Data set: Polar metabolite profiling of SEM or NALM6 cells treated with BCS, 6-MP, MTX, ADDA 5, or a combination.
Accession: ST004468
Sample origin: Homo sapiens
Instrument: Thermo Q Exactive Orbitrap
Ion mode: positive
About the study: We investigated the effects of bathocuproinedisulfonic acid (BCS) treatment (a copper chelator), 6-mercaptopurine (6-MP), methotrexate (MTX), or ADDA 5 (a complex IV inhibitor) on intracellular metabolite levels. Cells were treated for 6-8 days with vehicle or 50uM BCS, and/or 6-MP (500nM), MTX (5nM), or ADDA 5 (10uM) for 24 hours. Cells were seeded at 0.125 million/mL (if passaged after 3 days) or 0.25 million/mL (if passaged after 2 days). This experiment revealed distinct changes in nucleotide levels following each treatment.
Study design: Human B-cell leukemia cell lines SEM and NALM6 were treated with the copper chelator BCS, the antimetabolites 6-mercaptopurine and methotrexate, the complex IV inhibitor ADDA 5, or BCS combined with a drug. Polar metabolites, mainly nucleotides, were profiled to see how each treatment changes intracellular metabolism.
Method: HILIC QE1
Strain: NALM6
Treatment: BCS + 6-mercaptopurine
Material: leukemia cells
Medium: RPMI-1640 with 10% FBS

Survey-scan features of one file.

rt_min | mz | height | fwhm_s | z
4.82 | 395.995 | 5.0e5 | 95 | -
4.82 | 789.619 | 3.3e5 | 32 | -
4.82 | 413.022 | 2.6e5 | 107 | -
4.82 | 357.092 | 2.2e5 | 33 | -
4.82 | 703.574 | 2.2e5 | 26 | -
4.82 | 733.556 | 2.0e5 | 24 | -
4.82 | 258.060 | 1.9e5 | 27 | -
4.82 | 239.139 | 1.8e5 | 118 | -
4.82 | 502.243 | 1.6e5 | 30 | -
4.82 | 298.103 | 1.6e5 | 25 | -
4.82 | 360.111 | 1.4e5 | 32 | -
4.82 | 185.044 | 1.4e5 | 123 | -
4.82 | 783.571 | 1.4e5 | 19 | -
4.82 | 251.102 | 1.4e5 | 33 | -
4.85 | 112.050 | 9.7e5 | 21 | -
4.85 | 245.065 | 9.1e5 | 22 | -
4.85 | 154.061 | 8.7e5 | 18 | -
4.85 | 139.050 | 8.6e5 | 10 | -
4.85 | 272.087 | 8.1e5 | 70 | -
4.85 | 124.082 | 7.7e5 | 24 | -
4.85 | 101.071 | 7.1e5 | 6 | -
4.85 | 244.093 | 6.0e5 | 19 | -
4.85 | 299.123 | 5.8e5 | 22 | -
4.85 | 167.045 | 5.3e5 | 10 | -
4.85 | 172.060 | 5.3e5 | 30 | -
4.85 | 140.034 | 5.3e5 | 21 | -
4.85 | 169.060 | 4.4e5 | 18 | -
4.85 | 87.100 | 4.4e5 | 41 | -
4.85 | 99.055 | 4.2e5 | 13 | -
4.85 | 127.050 | 4.2e5 | 67 | -
4.85 | 179.081 | 4.1e5 | 27 | -
4.85 | 325.102 | 3.9e5 | 22 | -
4.85 | 187.071 | 3.6e5 | 19 | -
4.85 | 181.060 | 3.5e5 | 13 | -
4.85 | 185.055 | 3.3e5 | 16 | -
4.85 | 89.071 | 3.2e5 | 18 | -
4.85 | 762.592 | 3.2e5 | 27 | -
4.85 | 112.087 | 3.2e5 | 13 | -
4.85 | 267.083 | 3.2e5 | 21 | -
4.85 | 130.061 | 3.1e5 | 38 | -
4.85 | 277.102 | 3.0e5 | 25 | -
4.85 | 215.055 | 3.0e5 | 35 | -
4.85 | 147.076 | 2.9e5 | 8 | -
4.85 | 152.034 | 2.9e5 | 45 | -
4.85 | 219.097 | 2.8e5 | 37 | -
4.85 | 184.073 | 2.6e5 | 14 | -
4.85 | 196.108 | 2.6e5 | 30 | -
4.85 | 206.066 | 2.6e5 | 35 | -
4.85 | 212.055 | 2.6e5 | 67 | -
4.85 | 95.060 | 2.6e5 | 26 | -
4.85 | 226.071 | 2.6e5 | 18 | -
4.85 | 219.056 | 2.6e5 | 78 | -
4.85 | 115.050 | 2.5e5 | 35 | -
4.85 | 117.066 | 2.4e5 | 24 | -
4.85 | 139.086 | 2.3e5 | 13 | -
4.85 | 260.124 | 2.2e5 | 48 | -
4.85 | 197.103 | 2.0e5 | 30 | -
4.85 | 237.087 | 2.0e5 | 37 | -
4.85 | 166.071 | 2.0e5 | 22 | -
4.85 | 794.604 | 2.0e5 | 21 | -
4.85 | 223.071 | 1.9e5 | 30 | -
4.85 | 247.093 | 1.8e5 | 37 | -
4.85 | 112.075 | 1.8e5 | 107 | -
4.85 | 135.055 | 1.7e5 | 13 | -
4.85 | 356.167 | 1.7e5 | 66 | -
4.85 | 181.097 | 1.7e5 | 14 | -
4.85 | 200.055 | 1.7e5 | 17 | -
4.85 | 269.113 | 1.7e5 | 22 | -
4.85 | 268.129 | 1.7e5 | 90 | -
4.85 | 117.102 | 1.7e5 | 104 | -
4.85 | 252.097 | 1.6e5 | 22 | -
4.85 | 217.118 | 1.6e5 | 16 | -
4.85 | 158.190 | 1.6e5 | 16 | -
4.85 | 170.044 | 1.6e5 | 25 | -
4.85 | 202.180 | 1.5e5 | 59 | -
4.85 | 126.066 | 1.5e5 | 25 | -
4.85 | 214.180 | 1.5e5 | 54 | -
4.85 | 283.092 | 1.5e5 | 33 | -
4.85 | 255.097 | 1.4e5 | 19 | -
4.85 | 371.108 | 1.4e5 | 18 | -
4.85 | 158.081 | 1.3e5 | 16 | -
4.85 | 151.050 | 1.3e5 | 24 | -
4.85 | 256.081 | 1.3e5 | 69 | -
4.85 | 169.097 | 1.2e5 | 8 | -
4.85 | 155.034 | 1.2e5 | 27 | -
4.85 | 194.045 | 1.2e5 | 29 | -
4.88 | 227.102 | 6.0e5 | 21 | -
4.88 | 190.071 | 5.2e5 | 22 | -
4.88 | 228.097 | 2.6e5 | 22 | -
4.88 | 303.118 | 2.1e5 | 37 | -
4.88 | 296.097 | 1.8e5 | 46 | -
4.88 | 322.094 | 1.8e5 | 6 | -
4.88 | 419.113 | 1.6e5 | 14 | -
4.88 | 378.169 | 1.5e5 | 82 | -
4.88 | 338.157 | 1.3e5 | 61 | -
4.88 | 365.091 | 1.2e5 | 10 | -
4.90 | 233.065 | 4.8e5 | 46 | -
4.90 | 244.190 | 3.4e5 | 46 | -
4.90 | 200.103 | 3.4e5 | 32 | -
4.90 | 317.134 | 2.8e5 | 25 | -
4.90 | 166.053 | 2.2e5 | 16 | -
4.90 | 190.050 | 2.0e5 | 143 | -
4.90 | 266.113 | 1.8e5 | 18 | -
4.90 | 812.612 | 1.5e5 | 56 | -
4.90 | 150.066 | 1.5e5 | 22 | -
4.90 | 332.145 | 1.3e5 | 33 | -
4.90 | 239.102 | 1.2e5 | 26 | -
4.90 | 350.080 | 1.2e5 | 27 | -
4.93 | 366.075 | 6.7e5 | 24 | 1
4.93 | 331.113 | 6.5e5 | 46 | -
4.93 | 109.063 | 5.9e5 | 21 | -
4.93 | 158.068 | 5.5e5 | 19 | -
4.93 | 155.068 | 5.0e5 | 18 | -
4.93 | 253.079 | 3.4e5 | 24 | -
4.93 | 314.134 | 3.3e5 | 35 | -
4.93 | 124.039 | 2.8e5 | 27 | -
4.93 | 264.107 | 2.4e5 | 88 | -
4.93 | 247.087 | 2.3e5 | 46 | -
4.93 | 359.126 | 2.3e5 | 22 | -
4.93 | 263.095 | 2.2e5 | 37 | -
4.93 | 437.079 | 1.9e5 | 26 | -
4.93 | 140.044 | 1.9e5 | 11 | -
4.93 | 305.133 | 1.8e5 | 42 | -
4.93 | 399.103 | 1.8e5 | 24 | -
4.93 | 284.124 | 1.7e5 | 45 | -
4.93 | 746.568 | 1.6e5 | 29 | -
4.93 | 234.148 | 1.3e5 | 85 | -
4.93 | 240.097 | 1.2e5 | 27 | -
4.93 | 355.113 | 1.1e5 | 21 | -
4.96 | 172.108 | 9.3e5 | 21 | -
4.96 | 104.053 | 4.0e5 | 19 | -
4.96 | 352.320 | 2.1e5 | 115 | -
4.96 | 837.917 | 1.8e5 | 46 | -
4.96 | 198.104 | 1.6e5 | 14 | -
4.96 | 254.084 | 1.2e5 | 30 | -
4.98 | 203.111 | 1.5e5 | 21 | -
4.98 | 284.069 | 1.5e5 | 16 | -
5.01 | 217.082 | 5.5e5 | 45 | -
5.01 | 251.095 | 4.9e5 | 35 | -
5.01 | 124.123 | 3.3e5 | 32 | -
5.01 | 146.060 | 1.7e5 | 21 | -
5.01 | 164.055 | 1.6e5 | 10 | -
5.03 | 163.071 | 1.3e5 | 14 | -
5.06 | 216.134 | 9.4e5 | 21 | -
5.06 | 203.092 | 1.9e5 | 18 | -
5.06 | 195.037 | 1.7e5 | 27 | -
5.06 | 268.102 | 1.7e5 | 50 | -
5.09 | 173.055 | 8.6e5 | 30 | -
5.09 | 86.060 | 7.1e5 | 27 | -
5.09 | 286.103 | 6.1e5 | 35 | -
5.09 | 340.113 | 6.1e5 | 40 | -
5.09 | 836.914 | 5.5e5 | 43 | -
5.09 | 440.943 | 3.8e5 | 64 | -
5.09 | 215.074 | 3.6e5 | 34 | -
5.09 | 383.101 | 3.6e5 | 59 | -
5.09 | 506.257 | 3.5e5 | 72 | -
5.09 | 178.050 | 3.0e5 | 146 | -
5.09 | 242.082 | 2.8e5 | 14 | -
5.09 | 296.123 | 2.2e5 | 37 | -
5.09 | 304.113 | 2.2e5 | 61 | -
5.09 | 223.100 | 2.1e5 | 48 | -
5.09 | 206.101 | 2.1e5 | 40 | -
5.09 | 852.888 | 2.0e5 | 38 | -
5.09 | 680.479 | 1.8e5 | 29 | -
5.09 | 320.060 | 1.8e5 | 16 | -
5.09 | 838.912 | 1.8e5 | 43 | -
5.09 | 213.098 | 1.8e5 | 29 | -
5.09 | 147.091 | 1.6e5 | 6 | -
5.09 | 270.315 | 1.6e5 | 37 | -
5.09 | 320.069 | 1.6e5 | 29 | -
5.09 | 354.227 | 1.5e5 | 59 | -
5.09 | 109.052 | 1.5e5 | 14 | -
5.09 | 303.082 | 1.3e5 | 40 | -
5.09 | 278.113 | 1.3e5 | 77 | -
5.09 | 239.148 | 1.3e5 | 62 | -
5.09 | 152.070 | 1.3e5 | 35 | -
5.09 | 258.108 | 1.1e5 | 26 | -
5.09 | 448.232 | 1.1e5 | 14 | -
5.09 | 467.090 | 1.1e5 | 11 | -
5.09 | 290.240 | 1.0e5 | 46 | -
5.09 | 265.129 | 1.0e5 | 18 | -
5.11 | 435.219 | 4.3e5 | 67 | -
5.11 | 162.055 | 3.8e5 | 40 | -
5.11 | 375.103 | 2.6e5 | 26 | -
5.11 | 204.100 | 1.8e5 | 24 | -
5.11 | 203.138 | 1.7e5 | 14 | -
5.11 | 251.185 | 1.6e5 | 72 | -
5.11 | 224.103 | 1.5e5 | 32 | -
5.11 | 269.113 | 1.1e5 | 16 | -
5.14 | 273.107 | 3.0e5 | 46 | -
5.14 | 341.047 | 2.3e5 | 38 | -
5.14 | 203.093 | 2.2e5 | 26 | -
5.14 | 374.119 | 1.3e5 | 37 | -
5.14 | 216.096 | 1.1e5 | 19 | -
5.14 | 201.050 | 1.1e5 | 18 | -
5.17 | 319.065 | 8.0e5 | 34 | -
5.17 | 154.097 | 2.9e5 | 22 | -
5.17 | 428.384 | 1.8e5 | 66 | -
5.17 | 456.917 | 1.2e5 | 29 | -
5.17 | 192.138 | 1.1e5 | 46 | -
